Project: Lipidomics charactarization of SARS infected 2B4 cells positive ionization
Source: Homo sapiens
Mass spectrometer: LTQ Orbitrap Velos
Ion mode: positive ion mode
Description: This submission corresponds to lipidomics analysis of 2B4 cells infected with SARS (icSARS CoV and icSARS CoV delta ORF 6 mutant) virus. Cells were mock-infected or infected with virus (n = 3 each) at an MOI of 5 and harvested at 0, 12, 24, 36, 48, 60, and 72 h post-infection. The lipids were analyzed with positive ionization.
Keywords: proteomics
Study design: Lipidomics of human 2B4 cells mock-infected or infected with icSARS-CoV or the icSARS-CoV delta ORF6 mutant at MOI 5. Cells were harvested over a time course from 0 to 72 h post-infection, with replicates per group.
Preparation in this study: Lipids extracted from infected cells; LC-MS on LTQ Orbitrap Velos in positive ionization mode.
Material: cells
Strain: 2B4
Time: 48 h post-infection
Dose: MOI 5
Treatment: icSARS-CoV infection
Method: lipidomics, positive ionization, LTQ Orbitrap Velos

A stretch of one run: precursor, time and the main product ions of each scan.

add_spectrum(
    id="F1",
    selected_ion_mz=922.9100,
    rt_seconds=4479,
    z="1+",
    peaks=[(905.766, 13), (904.469, 4), (837.724, 6), (677.707, 4), (667.670, 4), (663.743, 14), (649.762, 100), (635.751, 7), (623.749, 8), (621.738, 12), (607.665, 5), (593.828, 11), (579.628, 7), (577.686, 20), (565.680, 8), (551.593, 53), (537.628, 25), (523.610, 5)]
)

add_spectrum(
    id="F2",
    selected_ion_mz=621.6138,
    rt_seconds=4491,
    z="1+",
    peaks=[(604.515, 8), (603.566, 20), (578.370, 5), (565.318, 7), (375.439, 12), (365.378, 100), (347.327, 79), (337.332, 14), (325.380, 7), (319.378, 10), (309.840, 5), (309.180, 56), (297.331, 52), (291.329, 5), (267.269, 6), (257.264, 9), (253.280, 23), (225.195, 52), (221.234, 6), (211.198, 50), (197.200, 32), (183.218, 30), (169.090, 36), (155.153, 40), (141.145, 35), (139.125, 6), (127.115, 10), (113.153, 9)]
)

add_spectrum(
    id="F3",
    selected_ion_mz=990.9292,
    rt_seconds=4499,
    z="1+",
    peaks=[(973.987, 15), (717.695, 80), (691.701, 100), (689.706, 62), (663.688, 24), (605.587, 66), (579.574, 7), (577.550, 75)]
)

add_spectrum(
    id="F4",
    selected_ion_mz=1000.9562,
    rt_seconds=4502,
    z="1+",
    peaks=[(983.943, 49), (982.748, 52), (943.302, 16), (941.630, 30), (910.839, 12), (865.677, 10), (865.028, 11), (838.794, 10), (727.555, 13), (716.787, 13), (701.744, 100), (699.770, 9), (689.788, 16), (676.624, 15), (673.659, 14), (672.603, 9), (671.870, 40), (671.018, 13), (669.613, 11), (658.963, 8), (649.686, 11), (639.702, 13), (633.646, 42), (632.607, 15), (623.648, 15), (619.791, 10), (617.614, 12), (603.543, 10)]
)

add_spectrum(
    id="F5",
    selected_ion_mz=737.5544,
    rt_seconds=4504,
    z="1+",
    peaks=[(720.644, 11), (719.657, 40), (695.575, 10), (681.612, 7), (677.490, 13), (666.654, 6), (664.596, 10), (663.546, 34), (613.587, 15), (608.653, 6), (607.350, 8), (601.513, 16), (519.290, 7), (495.599, 7), (481.656, 6), (475.331, 13), (473.293, 9), (465.140, 10), (455.353, 15), (379.411, 7), (369.281, 10), (339.301, 7), (323.253, 7), (301.334, 11), (265.217, 9), (263.229, 100), (186.087, 10), (184.121, 19)]
)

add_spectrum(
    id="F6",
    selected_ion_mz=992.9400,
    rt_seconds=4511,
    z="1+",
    peaks=[(975.997, 21), (719.760, 40), (718.744, 27), (717.802, 5), (693.727, 58), (692.715, 51), (691.710, 100), (690.729, 65), (689.792, 14), (665.829, 7), (664.735, 8), (663.723, 5), (662.685, 5), (634.599, 4), (609.694, 4), (608.636, 6), (607.621, 59), (606.623, 61), (605.635, 23), (581.689, 8), (580.595, 11), (579.643, 27), (578.591, 26), (577.566, 9)]
)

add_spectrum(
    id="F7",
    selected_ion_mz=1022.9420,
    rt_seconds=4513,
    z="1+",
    peaks=[(1005.918, 47), (988.003, 5), (963.390, 6), (937.672, 8), (910.839, 5), (833.958, 8), (821.642, 6), (815.018, 6), (743.054, 4), (740.730, 7), (739.834, 5), (738.725, 14), (737.714, 7), (721.977, 7), (710.840, 5), (677.796, 100), (662.725, 5), (648.608, 6), (627.720, 5), (626.585, 13), (293.226, 4)]
)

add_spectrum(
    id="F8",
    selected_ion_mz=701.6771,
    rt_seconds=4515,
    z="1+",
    peaks=[(684.519, 6), (683.627, 14), (419.443, 92), (402.065, 6), (401.378, 46), (391.477, 100), (373.390, 48), (365.304, 4), (351.394, 6), (345.325, 7), (335.291, 10), (331.346, 6), (323.369, 5), (321.313, 6), (307.329, 7), (303.320, 13), (289.261, 7), (275.238, 7), (261.142, 9), (247.236, 13), (233.171, 5), (219.214, 8), (205.153, 5), (191.162, 6), (184.049, 9), (177.205, 4), (151.134, 6), (149.064, 4)]
)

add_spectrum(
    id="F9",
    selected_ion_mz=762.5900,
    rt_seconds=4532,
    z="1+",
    peaks=[(577.599, 12), (378.312, 4), (186.043, 10), (185.036, 22), (184.030, 100)]
)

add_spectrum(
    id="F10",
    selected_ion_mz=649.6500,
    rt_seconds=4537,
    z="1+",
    peaks=[(649.645, 100), (632.750, 29), (631.782, 53), (619.677, 11), (594.572, 7), (593.403, 11), (519.358, 5), (394.393, 6), (392.351, 18), (384.465, 6), (376.462, 6), (375.417, 42), (374.356, 5), (373.346, 9), (365.696, 7), (339.381, 11), (309.351, 4), (297.297, 12), (281.346, 14), (268.335, 8), (257.314, 4), (253.226, 23), (239.272, 27), (197.232, 20), (183.197, 23), (169.182, 20), (155.167, 15), (141.098, 9)]
)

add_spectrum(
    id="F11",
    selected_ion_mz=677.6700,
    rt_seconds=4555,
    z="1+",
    peaks=[(660.568, 81), (659.614, 37), (621.495, 39), (617.561, 51), (421.471, 32), (420.471, 37), (395.384, 21), (394.467, 41), (393.431, 82), (392.378, 100), (391.443, 41), (375.372, 78), (374.434, 49), (373.374, 21), (370.378, 16), (338.385, 19), (337.403, 19), (336.388, 13), (324.404, 23), (309.347, 14), (291.255, 16), (267.273, 15), (253.272, 16), (239.197, 35), (225.227, 20), (211.211, 19), (198.233, 14), (184.115, 47)]
)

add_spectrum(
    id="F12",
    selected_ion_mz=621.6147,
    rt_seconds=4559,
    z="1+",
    peaks=[(604.619, 15), (603.628, 17), (545.758, 5), (509.480, 5), (473.051, 5), (365.389, 100), (347.379, 65), (323.231, 5), (309.353, 44), (297.311, 55), (267.306, 15), (257.201, 9), (254.260, 8), (253.307, 25), (251.303, 5), (239.263, 57), (221.203, 15), (211.173, 55), (207.250, 8), (197.246, 38), (183.207, 23), (169.062, 33), (165.213, 10), (155.049, 29), (141.100, 26), (113.108, 10)]
)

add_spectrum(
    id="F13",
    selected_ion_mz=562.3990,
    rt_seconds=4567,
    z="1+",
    peaks=[(554.346, 29), (545.475, 98), (544.593, 100), (535.263, 17), (527.397, 28), (523.828, 21), (517.325, 13), (506.388, 11), (480.589, 11), (477.481, 12), (457.207, 18), (452.683, 12), (449.532, 10), (410.498, 12), (399.797, 17), (363.213, 10), (355.330, 11), (330.254, 16), (308.232, 12), (280.200, 43), (271.330, 13), (265.266, 21), (263.266, 18), (258.237, 10), (256.236, 14), (217.191, 10), (169.057, 20), (165.017, 10)]
)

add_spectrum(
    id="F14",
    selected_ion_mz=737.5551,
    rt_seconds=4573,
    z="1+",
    peaks=[(729.477, 11), (720.542, 24), (719.731, 65), (694.639, 9), (678.874, 16), (664.475, 12), (663.545, 56), (639.655, 9), (625.596, 9), (613.669, 54), (601.592, 45), (591.656, 14), (566.583, 12), (552.419, 9), (527.669, 10), (519.200, 11), (488.313, 11), (475.373, 23), (435.517, 11), (301.271, 10), (285.271, 12), (263.256, 100), (251.119, 11), (245.216, 18), (233.027, 10), (211.029, 12), (185.106, 15), (184.188, 33)]
)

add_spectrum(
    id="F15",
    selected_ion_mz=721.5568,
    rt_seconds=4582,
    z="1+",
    peaks=[(704.616, 18), (703.770, 5), (661.557, 22), (606.380, 27), (595.471, 26), (580.720, 6), (185.078, 22), (184.062, 100)]
)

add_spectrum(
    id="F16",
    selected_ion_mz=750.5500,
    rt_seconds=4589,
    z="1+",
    peaks=[(732.671, 29), (707.666, 7), (626.635, 4), (609.551, 14), (392.349, 34), (390.290, 60), (387.285, 45), (386.350, 4), (365.191, 9), (364.249, 100), (361.328, 14), (359.324, 9), (184.123, 4)]
)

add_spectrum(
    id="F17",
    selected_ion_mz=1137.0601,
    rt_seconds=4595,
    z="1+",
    peaks=[(863.840, 100), (862.855, 59), (861.990, 14), (835.829, 32), (834.832, 21), (833.933, 6)]
)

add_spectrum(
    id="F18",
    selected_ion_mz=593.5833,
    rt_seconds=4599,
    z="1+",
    peaks=[(585.518, 56), (584.878, 100), (576.740, 29), (575.582, 28), (551.436, 5), (482.195, 5), (459.191, 6), (337.263, 55), (327.384, 12), (325.288, 9), (313.023, 6), (309.281, 60), (297.296, 29), (291.265, 9), (281.279, 50), (273.697, 7), (253.226, 23), (249.186, 5), (239.187, 11), (235.204, 7), (225.277, 14), (211.187, 14), (197.237, 12), (183.126, 37), (155.099, 20), (141.077, 30), (127.139, 13), (123.095, 5)]
)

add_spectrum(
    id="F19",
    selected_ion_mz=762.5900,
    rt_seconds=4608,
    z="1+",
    peaks=[(621.563, 5), (577.634, 14), (185.991, 8), (185.009, 27), (184.014, 100)]
)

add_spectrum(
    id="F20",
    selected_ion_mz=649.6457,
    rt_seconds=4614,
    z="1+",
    peaks=[(632.671, 22), (631.725, 41), (630.676, 4), (619.794, 4), (594.418, 4), (593.434, 13), (592.519, 5), (393.416, 100), (339.361, 6), (337.399, 57), (297.269, 46), (295.284, 7), (265.134, 6), (257.283, 7), (253.246, 33), (239.272, 37), (225.163, 46), (211.234, 34), (197.212, 36), (183.139, 31), (170.143, 6), (169.203, 29), (155.093, 25), (151.125, 5), (141.115, 22), (127.157, 11)]
)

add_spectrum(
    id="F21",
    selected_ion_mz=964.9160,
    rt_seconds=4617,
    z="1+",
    peaks=[(691.704, 47), (663.681, 100), (579.549, 90)]
)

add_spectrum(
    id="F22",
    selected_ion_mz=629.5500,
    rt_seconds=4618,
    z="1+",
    peaks=[(611.582, 5), (345.348, 27), (343.309, 21), (342.309, 36), (341.300, 100), (289.308, 8), (271.216, 8), (267.328, 6), (205.231, 4)]
)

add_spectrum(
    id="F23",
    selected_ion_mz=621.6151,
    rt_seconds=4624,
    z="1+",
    peaks=[(621.612, 100), (605.289, 14), (604.497, 35), (603.448, 52), (577.481, 9), (565.346, 30), (544.253, 9), (365.425, 23), (353.423, 26), (339.365, 15), (337.325, 54), (325.336, 45), (319.376, 44), (313.305, 19), (309.372, 86), (297.345, 12), (285.154, 20), (281.238, 34), (269.299, 9), (253.140, 22), (239.272, 13), (225.247, 30), (211.153, 45), (197.204, 27), (183.105, 36), (169.183, 30), (155.201, 38), (141.038, 31)]
)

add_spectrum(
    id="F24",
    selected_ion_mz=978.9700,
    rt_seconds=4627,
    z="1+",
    peaks=[(962.010, 43), (961.147, 25), (922.538, 14), (893.571, 16), (719.689, 13), (707.288, 23), (705.797, 62), (704.031, 23), (695.672, 12), (693.776, 16), (691.890, 100), (679.834, 18), (677.693, 19), (675.841, 18), (649.973, 30), (633.733, 13), (631.905, 16), (630.847, 13), (622.148, 10), (593.668, 16), (586.705, 10), (579.624, 46), (577.591, 10), (574.522, 11), (565.629, 60), (551.669, 22), (538.603, 11), (514.439, 11)]
)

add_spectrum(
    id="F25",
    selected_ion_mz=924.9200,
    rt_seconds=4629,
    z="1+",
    peaks=[(907.865, 100), (906.501, 32), (895.237, 7), (865.633, 12), (823.755, 8), (778.192, 6), (682.677, 10), (671.527, 8), (668.855, 20), (665.589, 15), (664.754, 7), (651.644, 33), (643.789, 8), (642.782, 7), (642.131, 16), (640.678, 11), (625.659, 36), (624.643, 8), (623.573, 20), (605.687, 22), (603.610, 7), (594.507, 6), (579.627, 51), (577.611, 40), (493.472, 7), (341.308, 6), (303.159, 8), (299.184, 6)]
)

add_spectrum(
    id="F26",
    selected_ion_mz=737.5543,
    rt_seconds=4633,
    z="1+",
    peaks=[(720.549, 15), (719.822, 20), (702.686, 25), (681.603, 13), (677.594, 11), (666.083, 7), (664.521, 6), (663.641, 39), (627.246, 7), (625.627, 20), (613.545, 16), (602.730, 6), (601.587, 16), (591.674, 15), (583.581, 7), (520.357, 11), (519.357, 9), (476.264, 7), (475.386, 29), (443.395, 11), (378.377, 12), (314.371, 8), (304.056, 8), (301.229, 9), (265.262, 7), (263.263, 100), (245.186, 12), (185.096, 7)]
)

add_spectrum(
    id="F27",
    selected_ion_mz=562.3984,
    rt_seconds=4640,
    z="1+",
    peaks=[(554.200, 16), (551.026, 9), (546.336, 17), (545.458, 81), (544.444, 100), (541.234, 9), (535.240, 17), (532.840, 17), (528.762, 21), (526.845, 40), (506.199, 14), (504.705, 10), (502.904, 15), (496.588, 14), (475.208, 21), (457.369, 15), (439.229, 11), (432.708, 17), (408.244, 10), (401.051, 10), (349.372, 16), (300.369, 13), (255.138, 18), (241.167, 9), (237.291, 13), (235.136, 10), (220.199, 8), (219.246, 13)]
)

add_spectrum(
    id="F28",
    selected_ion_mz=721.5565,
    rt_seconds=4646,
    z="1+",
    peaks=[(704.613, 24), (703.880, 9), (661.633, 11), (606.509, 28), (597.698, 11), (595.400, 30), (185.062, 20), (184.037, 100)]
)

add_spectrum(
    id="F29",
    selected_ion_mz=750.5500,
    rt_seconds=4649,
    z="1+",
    peaks=[(732.597, 29), (707.611, 9), (609.652, 21), (392.274, 27), (390.293, 66), (387.287, 39), (365.194, 6), (364.274, 100), (361.293, 16), (359.307, 10)]
)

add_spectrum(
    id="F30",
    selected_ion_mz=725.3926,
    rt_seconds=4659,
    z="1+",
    peaks=[(708.506, 29), (707.625, 40), (707.023, 4), (682.535, 8), (666.543, 78), (627.629, 13), (584.635, 6), (365.262, 85), (364.268, 100), (362.352, 24), (361.382, 22), (351.411, 37), (339.992, 7), (333.388, 8)]
)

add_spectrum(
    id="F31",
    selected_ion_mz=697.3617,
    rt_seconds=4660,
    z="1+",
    peaks=[(688.658, 6), (680.544, 100), (679.902, 28), (678.949, 27), (663.807, 4), (661.668, 11), (638.613, 4), (637.359, 5), (599.528, 20), (592.660, 5), (573.587, 16), (551.680, 6), (516.322, 6), (441.471, 9), (347.326, 8), (340.003, 16), (330.867, 9), (324.242, 5), (323.324, 79), (312.347, 16), (311.334, 55), (305.359, 16), (293.161, 5), (241.148, 4), (233.236, 4), (171.150, 6)]
)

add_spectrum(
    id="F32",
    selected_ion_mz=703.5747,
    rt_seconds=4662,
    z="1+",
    peaks=[(685.644, 24), (365.260, 23), (364.211, 31), (340.312, 10), (339.230, 7), (184.000, 100)]
)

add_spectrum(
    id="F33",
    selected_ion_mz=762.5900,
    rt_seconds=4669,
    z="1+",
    peaks=[(577.598, 13), (186.010, 8), (184.977, 25), (184.011, 100)]
)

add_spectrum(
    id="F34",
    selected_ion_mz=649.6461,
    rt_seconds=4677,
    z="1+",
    peaks=[(649.648, 100), (641.118, 5), (633.534, 4), (632.645, 26), (631.721, 31), (619.827, 8), (594.765, 4), (593.514, 7), (393.407, 7), (366.442, 6), (348.383, 6), (347.419, 32), (339.378, 5), (325.292, 25), (309.362, 30), (297.302, 13), (267.266, 15), (253.278, 17), (239.287, 20), (225.222, 36), (221.252, 5), (211.236, 12), (199.152, 4), (197.223, 18), (183.218, 15), (169.213, 15), (155.123, 14), (141.138, 9)]
)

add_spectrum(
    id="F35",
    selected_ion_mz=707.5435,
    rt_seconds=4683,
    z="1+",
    peaks=[(689.705, 13), (581.512, 8), (185.162, 16), (184.038, 100)]
)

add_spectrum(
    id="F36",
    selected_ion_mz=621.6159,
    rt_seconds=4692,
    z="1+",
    peaks=[(605.587, 12), (604.700, 54), (603.532, 100), (592.517, 10), (577.592, 23), (565.684, 16), (549.347, 11), (534.522, 9), (530.664, 14), (441.380, 16), (365.440, 87), (337.135, 26), (309.305, 71), (297.283, 42), (295.319, 11), (291.144, 13), (283.218, 14), (281.275, 19), (267.236, 11), (265.229, 16), (253.294, 21), (239.245, 24), (225.276, 34), (211.172, 18), (195.215, 17), (183.225, 14), (169.183, 37), (155.186, 26)]
)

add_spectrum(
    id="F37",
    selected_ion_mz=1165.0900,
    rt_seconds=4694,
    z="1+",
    peaks=[(891.942, 100), (890.915, 59), (889.977, 9), (863.925, 79), (862.826, 63), (861.985, 15)]
)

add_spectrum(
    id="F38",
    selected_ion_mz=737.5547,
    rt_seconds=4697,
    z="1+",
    peaks=[(728.672, 6), (720.435, 16), (719.780, 7), (702.685, 8), (681.329, 6), (664.554, 10), (663.549, 34), (648.768, 7), (623.361, 5), (613.690, 16), (611.487, 15), (601.707, 15), (591.716, 6), (583.560, 6), (519.296, 12), (475.325, 22), (466.467, 4), (455.285, 10), (419.353, 6), (361.350, 6), (353.345, 6), (303.334, 11), (275.197, 6), (270.157, 6), (263.214, 100), (186.082, 6), (185.080, 7), (183.996, 10)]
)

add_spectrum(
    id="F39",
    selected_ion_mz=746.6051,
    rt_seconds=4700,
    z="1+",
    peaks=[(703.505, 10), (605.597, 89), (184.006, 100)]
)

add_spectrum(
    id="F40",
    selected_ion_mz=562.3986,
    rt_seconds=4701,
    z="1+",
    peaks=[(553.041, 9), (545.565, 35), (544.587, 100), (532.496, 9), (527.310, 13), (526.593, 14), (506.476, 7), (502.217, 11), (490.560, 10), (485.390, 22), (482.402, 8), (477.391, 8), (475.309, 10), (461.133, 9), (454.440, 21), (420.061, 6), (406.355, 6), (401.347, 9), (340.344, 7), (337.352, 10), (292.192, 17), (289.797, 6), (279.260, 19), (250.090, 11), (242.277, 10), (193.203, 6), (167.150, 9), (137.099, 8)]
)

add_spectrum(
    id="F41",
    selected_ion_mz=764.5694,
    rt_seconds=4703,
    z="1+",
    peaks=[(701.357, 6), (575.722, 6), (527.793, 5), (501.033, 6), (438.526, 7), (246.184, 6), (193.175, 6), (186.076, 17), (185.076, 19), (184.073, 100), (155.004, 5), (103.972, 5), (102.127, 44), (96.903, 5)]
)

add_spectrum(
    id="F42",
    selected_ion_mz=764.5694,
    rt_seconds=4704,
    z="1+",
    peaks=[(747.635, 8), (746.860, 17), (705.657, 12), (623.625, 100), (605.681, 6), (579.661, 7), (577.748, 4), (521.593, 6), (519.558, 6), (493.469, 17), (481.328, 4), (387.287, 8), (378.257, 27), (186.122, 5), (185.063, 8), (184.098, 20)]
)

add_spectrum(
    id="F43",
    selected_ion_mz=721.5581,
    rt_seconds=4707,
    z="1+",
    peaks=[(704.547, 20), (703.555, 7), (661.514, 26), (606.481, 38), (597.760, 9), (595.521, 28), (185.059, 26), (184.053, 100)]
)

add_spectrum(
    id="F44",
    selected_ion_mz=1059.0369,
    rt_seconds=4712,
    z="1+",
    peaks=[(1042.075, 100), (1040.491, 15), (1029.589, 17), (1011.262, 9), (1000.711, 9), (998.978, 8), (974.496, 12), (973.645, 23), (927.599, 12), (922.984, 10), (834.428, 9), (819.566, 14), (814.637, 8), (806.437, 7), (785.864, 40), (784.963, 14), (773.042, 17), (771.613, 13), (769.791, 12), (760.106, 13), (730.265, 9), (712.761, 19), (689.820, 17), (675.915, 15), (674.158, 11), (562.527, 7), (464.557, 13), (463.273, 11)]
)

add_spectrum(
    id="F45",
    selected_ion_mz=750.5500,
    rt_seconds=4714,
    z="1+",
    peaks=[(732.673, 41), (707.638, 8), (626.727, 9), (609.674, 15), (392.309, 29), (390.290, 71), (387.323, 48), (365.315, 6), (364.268, 100), (361.327, 19), (359.291, 8), (184.165, 5)]
)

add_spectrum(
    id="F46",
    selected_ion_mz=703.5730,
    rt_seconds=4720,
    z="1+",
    peaks=[(685.626, 16), (365.325, 17), (364.253, 25), (340.369, 5), (339.373, 4), (184.882, 4), (184.036, 100)]
)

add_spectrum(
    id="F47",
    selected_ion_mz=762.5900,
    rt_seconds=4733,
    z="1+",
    peaks=[(744.614, 5), (621.645, 4), (577.624, 20), (378.347, 7), (185.993, 8), (185.014, 26), (183.995, 100)]
)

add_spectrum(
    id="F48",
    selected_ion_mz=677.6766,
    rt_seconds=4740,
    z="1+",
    peaks=[(672.770, 23), (660.560, 64), (659.626, 65), (621.546, 69), (618.457, 18), (617.442, 79), (565.577, 17), (393.471, 100), (375.998, 11), (375.307, 82), (370.376, 13), (366.427, 11), (365.337, 19), (337.413, 50), (336.768, 25), (325.295, 72), (281.215, 16), (267.304, 29), (253.304, 61), (239.288, 30), (225.194, 60), (211.264, 38), (197.220, 45), (184.107, 46), (183.192, 71), (169.141, 39), (155.154, 29), (141.064, 30)]
)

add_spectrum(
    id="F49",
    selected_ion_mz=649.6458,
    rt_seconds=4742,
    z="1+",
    peaks=[(633.729, 10), (632.696, 69), (631.701, 100), (619.740, 28), (594.620, 18), (593.463, 20), (590.581, 10), (589.520, 16), (393.443, 59), (375.463, 40), (340.337, 9), (339.347, 11), (337.331, 52), (325.313, 11), (309.326, 12), (297.257, 24), (267.220, 18), (264.305, 13), (257.224, 18), (253.307, 27), (239.221, 26), (225.231, 33), (211.186, 10), (197.240, 24), (183.113, 40), (169.172, 16), (155.153, 24), (137.101, 12)]
)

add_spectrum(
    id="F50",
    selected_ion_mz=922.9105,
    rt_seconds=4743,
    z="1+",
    peaks=[(922.907, 66), (905.874, 45), (904.699, 9), (837.791, 19), (837.123, 10), (785.928, 11), (740.031, 12), (663.885, 9), (652.336, 12), (651.679, 10), (649.802, 34), (647.689, 9), (644.843, 9), (641.631, 9), (635.568, 8), (634.621, 8), (620.924, 12), (619.694, 7), (607.614, 9), (603.697, 23), (595.113, 8), (590.660, 7), (589.329, 11), (577.718, 100), (523.652, 8), (510.328, 10), (465.527, 10), (303.082, 8)]
)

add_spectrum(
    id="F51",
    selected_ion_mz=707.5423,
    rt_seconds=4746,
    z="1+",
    peaks=[(689.616, 10), (679.487, 4), (661.406, 4), (659.071, 5), (592.451, 8), (587.619, 5), (583.591, 10), (581.319, 15), (184.936, 36), (184.008, 100)]
)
